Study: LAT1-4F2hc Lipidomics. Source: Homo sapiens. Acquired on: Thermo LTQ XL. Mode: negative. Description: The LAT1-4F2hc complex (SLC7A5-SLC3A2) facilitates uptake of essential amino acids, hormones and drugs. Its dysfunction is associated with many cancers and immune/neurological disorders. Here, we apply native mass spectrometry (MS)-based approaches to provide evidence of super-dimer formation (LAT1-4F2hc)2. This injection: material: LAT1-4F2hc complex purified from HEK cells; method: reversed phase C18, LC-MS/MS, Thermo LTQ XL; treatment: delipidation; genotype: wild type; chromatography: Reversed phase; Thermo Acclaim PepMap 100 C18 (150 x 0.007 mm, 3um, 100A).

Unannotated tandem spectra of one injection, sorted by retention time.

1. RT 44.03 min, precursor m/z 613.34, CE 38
• '567.26': 1000

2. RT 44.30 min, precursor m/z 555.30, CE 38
• '509.21': 1000

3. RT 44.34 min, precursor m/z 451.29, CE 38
• '405.19': 1000

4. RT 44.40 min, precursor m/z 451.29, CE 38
• '405.20': 1000

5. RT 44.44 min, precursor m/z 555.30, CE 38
• '509.23': 1000

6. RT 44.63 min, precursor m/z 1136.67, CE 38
• '1120.92': 210
• '1119.47': 134
• '1117.93': 73
• '1117.18': 63
• '1114.15': 253
• '1113.31': 41
• '1105.88': 135
• '1093.06': 67
• '1091.93': 147
• '1090.02': 58
• '1088.68': 41
• '1070.90': 48
• '1016.47': 76
• '1013.13': 44
• '975.02': 45
• '955.90': 59
• '898.64': 61
• '568.41': 356
• '567.43': 1000

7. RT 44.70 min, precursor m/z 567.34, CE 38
• '405.20': 1000

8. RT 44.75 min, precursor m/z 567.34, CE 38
• '405.19': 1000

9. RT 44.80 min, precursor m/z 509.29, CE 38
• '347.18': 1000
• '179.04': 203
• '161.05': 74

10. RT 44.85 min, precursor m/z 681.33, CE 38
• '671.74': 46
• '665.30': 47
• '635.01': 1000
• '613.05': 101

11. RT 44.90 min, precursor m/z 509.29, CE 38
• '440.90': 46
• '347.14': 1000
• '178.92': 203
• '161.04': 88

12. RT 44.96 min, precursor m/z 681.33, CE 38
• '665.58': 59
• '635.08': 1000
• '634.42': 58
• '613.12': 88

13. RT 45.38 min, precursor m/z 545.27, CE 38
• '509.24': 1000

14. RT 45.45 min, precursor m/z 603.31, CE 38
• '567.26': 1000

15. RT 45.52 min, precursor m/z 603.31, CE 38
• '567.25': 1000

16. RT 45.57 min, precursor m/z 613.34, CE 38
• '567.26': 1000

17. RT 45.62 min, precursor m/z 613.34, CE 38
• '567.25': 1000

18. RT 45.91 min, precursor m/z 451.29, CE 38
• '405.18': 1000

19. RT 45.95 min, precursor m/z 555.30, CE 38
• '509.23': 1000

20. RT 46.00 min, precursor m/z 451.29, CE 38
• '405.19': 1000

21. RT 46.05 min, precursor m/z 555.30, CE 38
• '509.19': 1000

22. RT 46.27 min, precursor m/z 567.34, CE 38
• '405.19': 1000

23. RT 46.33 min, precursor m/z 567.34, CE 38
• '405.20': 1000

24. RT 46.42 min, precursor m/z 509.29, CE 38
• '347.14': 1000
• '179.01': 203
• '161.04': 110

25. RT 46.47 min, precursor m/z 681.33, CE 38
• '665.28': 41
• '635.04': 1000
• '613.04': 111
• '567.24': 56

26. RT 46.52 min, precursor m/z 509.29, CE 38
• '347.25': 1000
• '178.97': 215
• '160.97': 109

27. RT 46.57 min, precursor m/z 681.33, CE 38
• '665.27': 46
• '635.06': 1000
• '634.44': 92
• '612.89': 112

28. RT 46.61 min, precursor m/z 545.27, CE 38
• '509.19': 1000

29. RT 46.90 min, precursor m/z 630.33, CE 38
• '612.98': 356
• '612.15': 1000
• '611.17': 192
• '609.76': 127
• '607.68': 148
• '600.35': 238
• '599.26': 251
• '594.29': 404
• '592.78': 148
• '590.18': 111
• '587.00': 197
• '586.22': 422
• '584.91': 104
• '584.00': 226
• '570.04': 299
• '568.33': 142
• '562.72': 545
• '525.75': 257
• '498.20': 150
• '486.14': 364
• '483.35': 126
• '455.07': 190

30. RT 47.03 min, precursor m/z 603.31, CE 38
• '567.25': 1000

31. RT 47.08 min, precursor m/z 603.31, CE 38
• '567.25': 1000

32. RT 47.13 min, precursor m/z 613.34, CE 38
• '567.26': 1000

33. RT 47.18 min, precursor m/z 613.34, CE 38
• '567.24': 1000

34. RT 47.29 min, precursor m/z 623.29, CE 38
• '614.02': 530
• '609.65': 318
• '608.63': 344
• '605.92': 519
• '604.50': 725
• '602.95': 1000
• '582.95': 554
• '579.21': 538
• '578.43': 346
• '577.45': 679
• '576.60': 437
• '563.18': 225
• '562.17': 255
• '554.70': 387
• '551.39': 226
• '544.72': 412
• '543.01': 711
• '534.90': 244
• '518.50': 405
• '508.42': 206
• '503.74': 257
• '498.84': 372

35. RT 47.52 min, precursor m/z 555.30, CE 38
• '509.23': 1000

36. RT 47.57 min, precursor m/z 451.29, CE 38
• '405.18': 1000

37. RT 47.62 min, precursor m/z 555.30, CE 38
• '509.22': 1000

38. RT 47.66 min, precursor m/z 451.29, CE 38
• '405.19': 1000

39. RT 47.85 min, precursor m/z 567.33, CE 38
• '405.17': 1000

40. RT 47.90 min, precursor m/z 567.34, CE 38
• '405.19': 1000

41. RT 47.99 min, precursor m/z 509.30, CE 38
• '440.74': 47
• '347.15': 1000
• '178.98': 240
• '160.98': 96

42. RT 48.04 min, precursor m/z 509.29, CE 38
• '440.61': 40
• '347.22': 1000
• '179.05': 141
• '161.02': 86

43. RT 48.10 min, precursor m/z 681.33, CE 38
• '635.06': 1000
• '613.01': 105

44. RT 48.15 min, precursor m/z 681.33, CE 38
• '665.08': 42
• '634.99': 1000
• '612.99': 65

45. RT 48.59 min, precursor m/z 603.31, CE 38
• '567.24': 1000

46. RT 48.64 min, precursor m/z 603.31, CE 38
• '567.26': 1000

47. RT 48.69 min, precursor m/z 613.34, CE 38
• '567.24': 1000

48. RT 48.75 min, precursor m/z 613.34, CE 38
• '567.25': 1000

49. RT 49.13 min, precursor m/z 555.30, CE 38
• '509.21': 1000

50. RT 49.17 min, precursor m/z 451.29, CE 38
• '405.20': 1000

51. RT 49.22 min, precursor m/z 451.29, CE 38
• '405.19': 1000

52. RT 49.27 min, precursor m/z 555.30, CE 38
• '509.21': 1000

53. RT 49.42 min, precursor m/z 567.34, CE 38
• '405.20': 1000

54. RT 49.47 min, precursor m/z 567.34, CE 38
• '405.20': 1000

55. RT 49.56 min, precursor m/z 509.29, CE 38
• '440.83': 45
• '347.23': 1000
• '179.07': 155
• '161.07': 119

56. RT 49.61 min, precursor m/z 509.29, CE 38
• '489.00': 41
• '347.14': 1000
• '179.00': 171
• '161.03': 95

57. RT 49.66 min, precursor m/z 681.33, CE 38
• '634.99': 1000
• '613.01': 88

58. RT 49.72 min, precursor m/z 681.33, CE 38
• '650.74': 42
• '635.02': 1000
• '612.87': 109
